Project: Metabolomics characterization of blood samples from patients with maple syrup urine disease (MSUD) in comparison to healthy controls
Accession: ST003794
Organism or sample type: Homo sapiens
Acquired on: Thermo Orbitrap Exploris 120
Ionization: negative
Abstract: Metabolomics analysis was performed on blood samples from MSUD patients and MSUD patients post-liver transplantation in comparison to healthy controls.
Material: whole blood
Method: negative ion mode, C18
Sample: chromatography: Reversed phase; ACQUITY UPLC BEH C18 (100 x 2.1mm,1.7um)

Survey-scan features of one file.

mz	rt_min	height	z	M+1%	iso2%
238.0039	1.75	4.8e5	-	-	-
259.9915	1.75	3.8e5	-	-	-
232.0588	1.76	4.0e6	-	-	-
130.0867	1.76	2.0e6	-	-	-
224.0270	1.76	8.4e5	-	-	-
115.0198	1.76	4.9e5	-	-	-
104.9528	1.77	1.6e6	-	-	-
128.9586	1.77	1.3e6	-	-	-
249.0490	1.77	3.6e5	-	-	-
284.0303	1.77	3.2e5	-	-	-
80.9738	1.77	1.8e6	-	-	-
248.0328	1.77	7.8e5	-	-	-
89.0384	1.78	7.6e5	-	-	-
164.1092	1.78	3.1e5	-	-	-
276.0851	1.78	8.1e5	-	-	-
91.0190	1.78	5.9e5	-	-	-
96.9866	1.78	3.1e5	-	-	-
268.0232	1.78	7.7e5	-	-	-
333.0937	1.78	3.3e5	-	-	-
104.9528	1.79	1.6e6	-	-	-
90.9862	1.79	6.0e5	-	-	-
96.9506	1.79	3.4e5	-	-	-
270.0204	1.79	3.5e5	-	-	-
180.9723	1.79	3.4e5	-	-	-
91.0184	1.80	6.1e5	-	-	-
130.0867	1.80	2.1e6	-	-	-
80.9738	1.80	1.8e6	-	-	-
116.0343	1.81	2.9e5	-	-	-
158.9777	1.82	1.7e6	-	-	-
160.9347	1.83	4.5e5	-	-	-
289.9444	1.83	3.6e5	-	-	-
94.9240	1.84	3.5e6	-	-	-
324.9129	1.84	3.8e5	-	-	-
108.9009	1.85	1.1e6	-	-	-
96.9501	1.85	2.9e5	-	-	-
80.9738	1.85	2.0e6	-	-	-
326.9101	1.85	4.0e5	-	-	-
170.8324	1.85	4.0e5	-	-	-
134.8937	1.86	1.5e6	-	-	-
132.0292	1.86	9.9e5	-	-	-
136.8907	1.86	4.5e5	-	-	-
130.0863	1.87	1.9e6	-	-	-
104.0342	1.87	6.9e5	-	-	-
91.0188	1.87	6.4e5	-	-	-
89.0386	1.89	7.4e5	-	-	-
91.0186	1.89	6.4e5	-	-	-
122.8931	1.89	6.4e5	-	-	-
153.8677	1.89	1.2e6	-	-	-
155.8646	1.89	7.9e5	-	-	-
145.0609	1.91	8.9e5	1	6	-
94.9240	1.92	2.6e6	-	-	-
82.9708	1.92	9.3e5	-	-	-
132.9453	1.94	1.3e6	-	-	-
94.9240	1.94	2.2e6	-	-	-
132.0292	1.94	1.2e6	-	-	-
80.9738	1.95	2.3e6	-	-	-
242.0797	1.95	3.1e5	-	-	-
176.9352	1.96	3.5e5	-	-	-
96.9507	1.97	4.1e5	-	-	-
148.0428	1.97	3.9e5	-	-	-
92.9269	1.97	2.7e6	-	-	-
80.9738	1.97	2.1e6	-	-	-
130.0863	1.98	2.2e6	-	-	-
91.0183	1.98	6.5e5	-	-	-
96.9866	1.98	4.0e5	-	-	-
80.9738	1.99	2.0e6	-	-	-
156.8945	2.00	3.2e5	-	-	-
102.9557	2.00	1.4e6	-	-	-
132.9453	2.01	1.2e6	-	-	-
92.9269	2.02	2.2e6	-	-	-
80.9738	2.03	2.1e6	-	-	-
89.0081	2.03	8.4e5	-	-	-
89.0249	2.03	5.4e5	-	-	-
130.0863	2.04	1.9e6	-	-	-
200.9206	2.04	4.0e5	-	-	-
122.8931	2.04	7.9e5	-	-	-
96.9514	2.05	3.3e5	-	-	-
112.9848	2.06	2.1e6	-	-	-
217.8829	2.06	3.3e5	-	-	-
78.9579	2.06	4.0e6	-	-	-
96.9855	2.06	2.9e5	-	-	-
201.8015	2.07	2.1e6	-	-	-
193.8149	2.07	1.1e6	-	-	-
125.8721	2.07	4.6e5	-	-	-
208.9530	2.08	2.9e5	-	-	-
122.8931	2.09	9.7e5	-	-	-
210.9496	2.09	3.4e5	-	-	-
196.8107	2.10	4.1e5	-	-	-
251.8627	2.10	3.5e5	-	-	-
116.0706	2.10	5.9e5	-	-	-
213.8887	2.11	2.8e6	-	-	-
112.9845	2.11	2.4e6	-	-	-
80.9738	2.11	1.8e6	-	-	-
215.8858	2.11	1.8e6	-	-	-
157.8621	2.11	1.8e6	-	-	-
154.8976	2.11	3.5e5	-	-	-
184.9436	2.12	4.0e5	-	-	-
194.9725	2.12	3.2e5	-	-	-
249.8657	2.12	3.2e5	-	-	-
130.0863	2.13	1.9e6	-	-	-
